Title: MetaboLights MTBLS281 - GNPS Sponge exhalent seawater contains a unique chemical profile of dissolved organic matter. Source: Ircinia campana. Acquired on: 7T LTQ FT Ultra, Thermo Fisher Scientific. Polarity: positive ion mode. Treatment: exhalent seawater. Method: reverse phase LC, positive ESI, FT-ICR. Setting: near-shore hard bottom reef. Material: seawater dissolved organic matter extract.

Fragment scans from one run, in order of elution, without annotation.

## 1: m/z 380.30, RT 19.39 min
(130.1690 6167),(161.1425 472),(224.1420 623),(236.1924 436),(251.1863 773),(252.1381 861),(253.0944 1418),(289.3542 465),(294.9996 432),(306.3459 675),(310.3673 842),(316.9859 1133),(326.3569 542),(334.2801 1166),(335.1889 1572),(344.0211 1240),(344.8543 470),(362.1155 10000),(363.0874 1572)

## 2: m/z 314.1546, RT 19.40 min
(139.0826 551),(165.0224 428),(200.0609 436),(214.0249 661),(226.2149 403),(228.2502 464),(230.2085 1626),(239.2533 403),(250.2224 469),(257.1929 961),(268.2040 3596),(269.0355 7808),(270.2285 439),(271.2213 963),(272.2769 740),(278.0906 587),(286.2354 1469),(296.0888 10000),(296.8365 681),(297.3419 444),(300.1897 1123)

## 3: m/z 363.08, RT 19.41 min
(163.1125 434),(175.1182 677),(189.1957 581),(217.0917 1675),(218.0805 2168),(235.1384 1242),(291.1056 423),(317.0264 865),(319.3149 500),(344.2201 1641),(345.1515 10000)

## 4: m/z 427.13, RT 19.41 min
(203.1561 1700),(220.9609 943),(231.1717 560),(263.1207 2319),(268.8074 725),(281.1977 10000),(298.9478 2225),(300.1257 407),(303.1165 613),(381.3104 685),(382.1885 688),(383.2181 822),(391.1201 1765),(408.2339 1381),(409.0791 7339),(410.1395 493),(418.1505 468)

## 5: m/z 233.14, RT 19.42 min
(173.0700 421),(176.8938 478),(187.0772 695),(189.1509 471),(191.0199 6177),(200.2006 1186),(205.0934 10000),(215.0982 2318)

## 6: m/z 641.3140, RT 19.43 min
(223.1873 494),(241.0972 466),(295.2069 522),(369.1302 6021),(396.3301 620),(423.2224 5811),(441.2045 10000),(443.4523 445),(495.2491 7070),(496.2883 718),(513.2213 1426),(551.4030 567),(559.8754 595),(561.3770 944),(569.2559 594),(581.4402 522),(597.1687 469),(605.1697 1254),(613.2074 509),(614.1614 555),(623.1385 6465),(623.7500 739)

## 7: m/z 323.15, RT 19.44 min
(220.9568 584),(230.9680 733),(251.0581 8604),(259.1085 592),(263.1113 768),(277.1502 1161),(281.1159 646),(287.0091 2075),(295.2265 945),(304.2082 1277),(305.1612 10000)

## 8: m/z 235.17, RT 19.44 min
(147.0751 1246),(161.0579 496),(164.9613 651),(175.1476 1038),(177.0496 445),(179.0905 3645),(189.0878 2581),(193.0451 2145),(206.1096 617),(207.1156 3740),(217.1058 10000),(217.9340 471),(220.1894 406)

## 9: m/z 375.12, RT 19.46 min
(246.9643 81),(251.0563 129),(287.2442 116),(311.1187 94),(315.1541 348),(316.0892 141),(329.1924 403),(330.1588 222),(331.0393 244),(332.2454 102),(333.1423 321),(339.2990 150),(347.2594 92),(356.2249 329),(357.1341 1051),(359.0786 707),(360.0565 1925),(361.1372 573),(373.1892 91),(375.1188 10000)

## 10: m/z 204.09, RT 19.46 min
(125.9705 3787),(137.9150 542),(168.0893 1831),(171.0601 462),(175.0555 748),(185.9797 7163),(188.9977 10000)

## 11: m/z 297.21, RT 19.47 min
(167.0366 503),(251.1404 1100),(252.2417 864),(255.2412 567),(261.3226 423),(269.1099 401),(278.2193 3618),(279.0707 10000)

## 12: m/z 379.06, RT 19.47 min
(128.1061 2377),(161.0939 403),(163.1037 415),(182.0915 410),(191.1055 798),(205.1504 1066),(219.1055 449),(223.0651 1379),(233.2117 1696),(235.2292 3176),(251.1766 2600),(252.0963 8472),(253.0969 511),(317.1570 718),(319.1903 867),(333.1259 1783),(335.1441 501),(342.2023 537),(343.2392 1877),(360.2214 2111),(361.0832 10000),(361.9231 417)

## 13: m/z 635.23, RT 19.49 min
(361.7576 974),(397.7993 1666),(507.3648 1147),(508.2865 1066),(537.1675 794),(547.5712 829),(557.3431 1674),(563.3865 2173),(567.6730 986),(575.4706 3218),(590.1342 1125),(591.5780 1917),(597.2737 901),(598.4935 1046),(599.3657 1115),(607.0126 1060),(616.1080 2144),(616.7340 2384),(617.2924 10000),(621.6631 1192),(625.9990 2183),(635.2242 2037)

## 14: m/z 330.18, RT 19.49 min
(133.0819 4243),(134.0800 2712),(161.0016 1096),(162.1414 1118),(174.1070 1473),(189.1038 1647),(190.0323 2380),(199.0276 1384),(200.0739 1735),(202.1777 1753),(209.1987 1409),(210.0242 1465),(217.0815 6191),(218.0848 8311),(252.0160 1377),(254.1026 1874),(284.2269 2347),(285.1340 1239),(286.1786 1263),(294.1891 1399),(312.0997 10000),(313.1324 1334)

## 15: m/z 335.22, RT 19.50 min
(259.1172 408),(271.0974 1296),(289.1399 1450),(291.0132 466),(299.2554 1956),(317.0737 10000),(335.2227 1990)

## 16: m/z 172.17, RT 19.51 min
(115.9829 4319),(130.0359 10000),(153.9902 520),(156.9864 594)

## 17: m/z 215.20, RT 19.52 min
(82.8952 641),(95.1135 582),(96.9886 908),(109.0376 797),(123.1293 1158),(154.9229 478),(169.0022 1235),(173.0150 914),(179.1015 2886),(187.0356 958),(197.0401 10000)

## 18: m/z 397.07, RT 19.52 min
(251.0735 1910),(253.0080 963),(351.2252 602),(378.2090 1118),(378.9570 10000)

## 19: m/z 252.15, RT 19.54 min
(149.0029 483),(163.0227 2571),(164.0226 1165),(177.0751 1143),(177.9906 891),(179.1092 1471),(180.0138 742),(191.0598 10000),(192.0079 6572),(200.0766 3662),(201.1228 2732),(204.0984 452),(204.9946 9858),(206.0551 6963),(233.1031 2441),(234.0695 2898)

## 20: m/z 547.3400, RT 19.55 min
(201.1401 485),(237.1190 465),(255.1650 595),(419.3669 997),(429.0132 702),(446.8496 637),(467.1142 941),(483.1278 815),(484.2013 456),(487.3499 10000),(488.3612 2361),(489.3399 486),(493.2174 1714),(501.2942 861),(503.2627 1068),(511.2359 1532),(515.2610 536),(529.1216 7892),(530.1750 759),(537.6685 411)

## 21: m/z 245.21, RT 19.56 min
(170.9397 441),(174.9375 698),(183.0758 473),(185.0487 1542),(186.1238 825),(187.0487 833),(189.0599 1992),(199.1739 1274),(200.0621 618),(201.0287 938),(201.9369 620),(204.2518 545),(209.1225 527),(211.2005 410),(217.0593 2123),(227.0462 10000),(228.0981 697),(231.2085 536)

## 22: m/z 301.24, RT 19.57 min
(112.9233 417),(149.0358 8413),(155.1676 1220),(172.9295 1327),(200.9800 475),(213.0662 441),(217.1621 411),(227.2437 622),(229.1285 412),(230.9732 2140),(241.1481 682),(243.1310 562),(245.0975 536),(247.2881 659),(255.0762 1605),(256.2609 742),(257.0542 439),(259.1779 488),(265.2657 2822),(273.1193 433),(283.1295 10000),(284.1035 532)

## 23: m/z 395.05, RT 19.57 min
(191.0542 533),(196.9352 589),(199.1289 474),(201.1414 1381),(207.0526 1034),(217.1376 1249),(219.1307 938),(249.0381 6255),(250.0133 2034),(267.0790 3850),(315.0711 705),(331.2865 1060),(335.1953 1060),(338.8901 794),(344.9395 1273),(349.1665 1860),(350.1844 779),(353.2067 807),(358.2050 513),(359.0695 914),(376.2707 3215),(377.1008 10000)

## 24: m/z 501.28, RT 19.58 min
(251.1061 7207),(285.2776 699),(323.1212 505),(332.9976 415),(337.1422 1148),(342.9005 435),(373.1185 3848),(373.8520 569),(385.4521 691),(419.0892 1069),(421.2310 1002),(437.3311 518),(439.2260 619),(441.4444 659),(447.2308 829),(455.0842 1366),(456.1830 632),(457.1313 751),(465.3118 3096),(469.0846 475),(483.1771 10000),(484.0039 948)

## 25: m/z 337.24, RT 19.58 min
(263.1575 1182),(273.0225 419),(291.1931 764),(301.2038 1959),(309.2209 410),(319.1354 10000)

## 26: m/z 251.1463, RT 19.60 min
(148.9603 897),(163.0314 1700),(177.0721 1191),(179.0857 1995),(181.0553 983),(191.0799 10000),(199.1224 657),(200.1642 3403),(201.1109 709),(205.0837 8491),(233.0550 4080)

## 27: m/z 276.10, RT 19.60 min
(187.9686 607),(191.0707 531),(195.1702 609),(201.1273 541),(202.1651 984),(204.1861 583),(206.0656 522),(216.1761 971),(229.1346 768),(230.0680 2869),(231.0471 820),(231.9241 690),(234.2200 1562),(235.1319 612),(240.0975 1248),(245.1945 660),(247.1342 816),(248.2698 1848),(257.1765 1031),(258.0350 10000),(259.1246 1525),(261.1733 564)

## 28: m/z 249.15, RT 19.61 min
(151.0038 1733),(164.9510 10000),(178.9648 3694),(189.0791 489),(193.0028 2065),(203.0831 688),(206.9465 491),(213.0040 1091),(231.0431 5410),(249.1524 1022)

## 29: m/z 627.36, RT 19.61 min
(305.0466 997),(368.1949 1107),(372.0726 1018),(428.5245 943),(438.3193 1182),(449.1771 681),(482.9945 874),(498.9633 10000),(500.0031 903),(527.0039 1913),(539.2518 708),(539.8062 1216),(563.0046 906),(563.8526 1068),(565.2243 1471),(581.0207 2013),(582.2023 778),(583.2419 5117),(591.4627 692),(608.9285 8838),(609.4841 2991),(610.2141 1781)

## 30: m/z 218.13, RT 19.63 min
(89.8640 504),(103.9007 918),(125.9172 604),(133.9705 442),(144.0256 434),(145.9721 10000),(151.9841 676),(161.9229 3447),(164.0610 2754),(168.0146 943),(175.9886 3225),(182.1154 409),(188.1448 577),(190.1862 425),(200.1354 2247)

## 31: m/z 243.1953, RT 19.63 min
(130.1454 652),(189.0468 1621),(207.0808 10000),(215.2265 412),(225.0327 6299)

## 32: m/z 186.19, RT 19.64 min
(130.0949 10000),(167.9348 1627)

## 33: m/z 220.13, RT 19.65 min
(91.9503 410),(105.9629 636),(145.9971 973),(146.9476 943),(148.0217 10000),(149.0107 2708),(152.1941 522),(154.0670 422),(164.0304 7222),(167.1251 1704),(178.0064 2883),(184.1273 1992),(190.1016 490),(202.0408 2681)

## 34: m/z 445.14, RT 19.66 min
(281.1455 914),(299.0638 1183),(317.1078 614),(381.3144 677),(399.1673 1048),(407.9857 405),(409.1128 1831),(415.0914 480),(426.0657 1738),(426.9831 10000),(430.0572 3398)

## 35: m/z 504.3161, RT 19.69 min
(153.0592 726),(215.2704 980),(233.1945 3264),(251.9759 670),(272.3315 806),(325.2094 3215),(366.2285 1058),(376.2035 1356),(377.2643 2808),(423.0107 1180),(440.7968 1532),(454.2935 837),(457.3639 789),(458.1192 2009),(459.0756 2524),(468.2272 1094),(469.2346 2532),(472.3388 904),(485.7185 1547),(486.3566 10000),(487.1462 3469),(494.6770 739)

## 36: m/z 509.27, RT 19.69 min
(259.0738 557),(347.2168 2469),(381.2129 2372),(387.1280 626),(421.1714 578),(422.1248 714),(435.3123 755),(437.2697 786),(445.6754 1110),(446.2910 625),(447.0770 919),(449.4361 1429),(463.1744 875),(463.6842 605),(464.2887 2610),(465.4642 3000),(466.5310 600),(473.0991 1832),(491.1083 10000),(492.2356 684),(493.4492 605),(500.5466 664)

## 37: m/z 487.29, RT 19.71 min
(325.1119 750),(343.1693 567),(359.1313 1646),(360.1919 435),(405.2995 489),(409.1844 782),(423.1393 875),(425.4026 476),(427.0273 473),(433.4192 748),(443.2564 522),(444.1070 705),(451.1408 2394),(458.1476 511),(459.0765 1102),(468.0874 601),(469.1570 10000),(469.9677 1716)

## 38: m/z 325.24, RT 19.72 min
(135.0390 626),(149.0654 506),(215.1100 2888),(233.1523 10000),(235.2518 630),(251.1806 632),(268.1689 710),(269.0823 2812),(289.1265 575),(307.0508 6260)

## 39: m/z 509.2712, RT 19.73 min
(253.1176 788),(259.1340 1488),(321.2585 908),(324.9891 933),(347.3211 3254),(348.1510 1823),(367.8223 1084),(414.8677 1379),(418.1856 772),(424.3920 990),(446.8839 1566),(447.4330 1991),(450.2644 1494),(465.2952 1449),(469.0018 857),(473.1600 811),(474.1394 2534),(475.0484 3821),(488.0305 2274),(491.3593 3225),(492.3033 10000),(493.3191 5469)

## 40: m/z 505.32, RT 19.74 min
(234.2189 809),(255.0731 564),(325.0645 3384),(326.1797 4707),(333.2578 568),(375.3424 965),(377.1341 1135),(378.2775 1217),(416.1523 645),(429.4931 492),(433.2886 750),(445.2144 634),(447.2972 709),(451.0382 746),(458.9268 1361),(460.9585 2148),(469.0732 2649),(470.2768 2155),(473.0750 1295),(486.5458 885),(487.2189 10000),(488.1372 3914)

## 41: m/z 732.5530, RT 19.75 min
(311.1107 586),(328.8654 571),(394.0007 1555),(401.2747 545),(423.4962 707),(460.1090 1173),(462.2835 930),(466.2509 931),(469.1777 1075),(476.4012 2664),(478.3836 499),(495.0842 606),(529.7092 575),(587.3862 1946),(661.2395 1143),(685.8068 1256),(686.9971 1122),(696.2340 1298),(710.0722 1230),(714.3395 10000),(715.1967 3562)

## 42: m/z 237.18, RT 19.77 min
(123.1526 726),(135.1064 459),(151.0546 418),(159.1709 538),(163.0553 489),(165.1659 421),(167.0934 7529),(177.0439 1324),(178.0505 418),(180.9683 711),(190.9962 1161),(193.1985 504),(194.9901 1025),(201.1429 663),(209.0373 1044),(219.0292 10000),(219.9470 927)

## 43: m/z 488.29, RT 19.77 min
(290.0461 505),(336.0469 413),(360.1901 1698),(361.2650 1809),(390.0936 549),(391.2531 424),(398.7956 939),(406.1679 645),(409.3027 415),(423.9437 967),(425.1154 444),(429.2819 628),(434.5207 503),(443.1464 1454),(445.1937 648),(452.2347 580),(453.1640 2313),(470.1273 10000),(471.1807 2573)

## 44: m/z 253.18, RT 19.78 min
(107.1030 956),(121.0662 591),(137.0893 924),(147.0427 5220),(149.0451 1262),(150.9432 1360),(153.0614 1340),(163.0903 883),(164.9967 834),(179.0744 838),(181.0686 1207),(191.0842 1990),(191.9785 1548),(193.0423 4094),(195.0656 606),(197.0274 1437),(201.1114 1671),(203.1299 10000),(207.0532 1089),(219.0832 775),(234.1660 1230),(235.1362 8813)

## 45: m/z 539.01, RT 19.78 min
(267.1986 728),(329.1270 902),(367.4025 978),(375.2109 1098),(393.1069 874),(396.0289 837),(411.2344 1193),(421.2720 807),(449.1984 833),(451.4821 750),(458.5329 933),(459.2978 2537),(475.0455 3232),(479.5320 854),(492.9176 2717),(493.4742 1748),(495.1153 1904),(501.9390 1116),(502.5215 915),(503.1951 2983),(520.2490 10000),(521.1883 9048)

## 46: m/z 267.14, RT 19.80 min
(152.9946 1877),(180.9671 1132),(193.0599 805),(207.1729 590),(211.2319 422),(221.1306 6592),(231.0516 713),(249.0875 10000)

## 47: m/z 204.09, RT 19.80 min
(125.9734 5142),(138.0276 651),(161.9753 727),(167.9118 2966),(176.1627 470),(186.0500 10000),(189.0962 609)

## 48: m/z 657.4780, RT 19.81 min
(233.0560 3276),(291.0899 1792),(349.1527 1376),(367.1882 752),(406.8202 2192),(414.1938 2375),(453.3495 1376),(464.7745 873),(493.2821 682),(529.2660 5791),(538.0563 963),(557.2123 1755),(571.3864 641),(576.2208 1344),(577.1807 651),(593.7457 1331),(599.2346 1929),(610.8675 770),(621.1082 4016),(638.6085 1533),(639.1887 10000),(640.3423 2373)

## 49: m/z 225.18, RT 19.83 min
(118.8926 478),(128.9617 855),(149.1090 1221),(165.0316 1449),(169.1255 577),(179.0813 800),(183.1478 656),(183.8324 424),(189.1134 4507),(197.0491 1025),(207.0643 10000),(207.9693 757),(210.0948 410)

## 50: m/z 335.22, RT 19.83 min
(229.2351 406),(246.9781 484),(271.1942 700),(275.1718 413),(279.0516 3049),(289.1332 1592),(291.2061 600),(293.1469 417),(299.1788 1904),(317.1091 10000)

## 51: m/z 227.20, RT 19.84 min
(143.1373 427),(157.0760 585),(171.1411 604),(185.1281 424),(191.1354 3206),(199.2536 585),(209.1360 10000)

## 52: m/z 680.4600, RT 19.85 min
(381.3905 2606),(422.0300 2069),(447.2592 3459),(534.0014 1633),(637.2269 2169),(645.1890 2882),(662.1724 10000),(663.4373 4482)

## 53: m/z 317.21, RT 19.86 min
(162.8936 681),(185.0177 416),(189.0812 692),(203.1490 613),(219.1179 1603),(229.2385 478),(233.0533 652),(235.1835 716),(236.0324 872),(237.1091 561),(239.0749 573),(243.1839 566),(256.9980 873),(271.0811 2734),(275.1402 1227),(281.0500 1553),(285.0735 623),(289.0602 602),(299.1347 10000)

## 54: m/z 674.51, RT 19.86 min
(232.9877 598),(256.1325 600),(291.1593 756),(418.2740 1049),(432.4726 538),(496.9187 540),(513.2433 2129),(514.0566 538),(517.2879 1148),(543.0702 714),(546.3585 675),(547.3162 632),(565.1992 883),(576.0007 1265),(589.0961 1401),(612.3028 663),(614.3524 610),(630.3639 1024),(638.0928 768),(639.2211 1450),(656.2080 2273),(657.1183 10000)

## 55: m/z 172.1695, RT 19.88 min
(116.0095 3757),(130.0311 10000),(154.0152 758)

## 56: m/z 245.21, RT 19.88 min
(175.0421 537),(185.1103 510),(189.0535 1289),(199.0470 1071),(201.1699 558),(203.0294 1091),(217.2264 1078),(227.0454 10000),(228.0982 496)

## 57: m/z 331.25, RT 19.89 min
(251.2839 414),(285.2451 1207),(286.1892 444),(287.0596 578),(295.2096 2510),(303.0943 409),(313.0460 10000),(316.2350 432)

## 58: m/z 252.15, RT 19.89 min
(148.9610 1860),(149.9362 1552),(164.0791 435),(178.0960 579),(179.1269 677),(180.0078 1030),(191.0202 5361),(192.0289 10000),(200.0378 414),(201.0664 1206),(205.0170 1323),(206.0929 2469),(224.1205 537),(232.0622 436),(233.2089 937),(234.0920 5088),(235.2644 690)

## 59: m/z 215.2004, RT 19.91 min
(155.0128 456),(173.0953 684),(179.0744 1741),(183.1552 753),(187.0647 714),(197.1183 10000)

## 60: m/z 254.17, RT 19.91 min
(88.0437 829),(102.0043 801),(125.0699 1267),(130.0842 831),(139.0217 765),(147.0859 3281),(148.0110 2529),(152.9836 927),(178.1053 762),(179.0111 826),(180.1392 969),(181.0428 10000),(181.9913 7681),(193.9701 1693),(201.1914 818),(202.2111 1196),(203.0986 4185),(204.1247 4868),(207.0854 1241),(208.0244 891),(235.0548 2917),(236.1341 8130)

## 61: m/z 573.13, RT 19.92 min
(314.0180 443),(362.1803 418),(409.2145 715),(427.1215 608),(441.5229 478),(445.2477 1313),(492.3358 541),(509.2482 405),(510.4519 418),(515.6146 754),(525.5488 422),(536.3083 595),(537.3408 470),(541.5700 848),(544.8011 759),(554.3315 3018),(555.1375 10000)

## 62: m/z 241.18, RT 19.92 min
(112.9842 410),(177.1634 739),(180.9682 788),(195.0640 1171),(197.0923 825),(199.1051 445),(205.0917 847),(209.0571 717),(213.1419 1665),(223.0642 10000)

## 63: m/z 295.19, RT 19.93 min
(136.9492 405),(161.0702 577),(195.0159 1112),(207.0652 404),(220.9884 6367),(235.1392 834),(237.2195 762),(239.0381 4788),(249.1751 1783),(250.0654 465),(252.9180 428),(254.1932 491),(259.1104 1093),(267.1927 1021),(277.0725 10000),(278.1381 717)
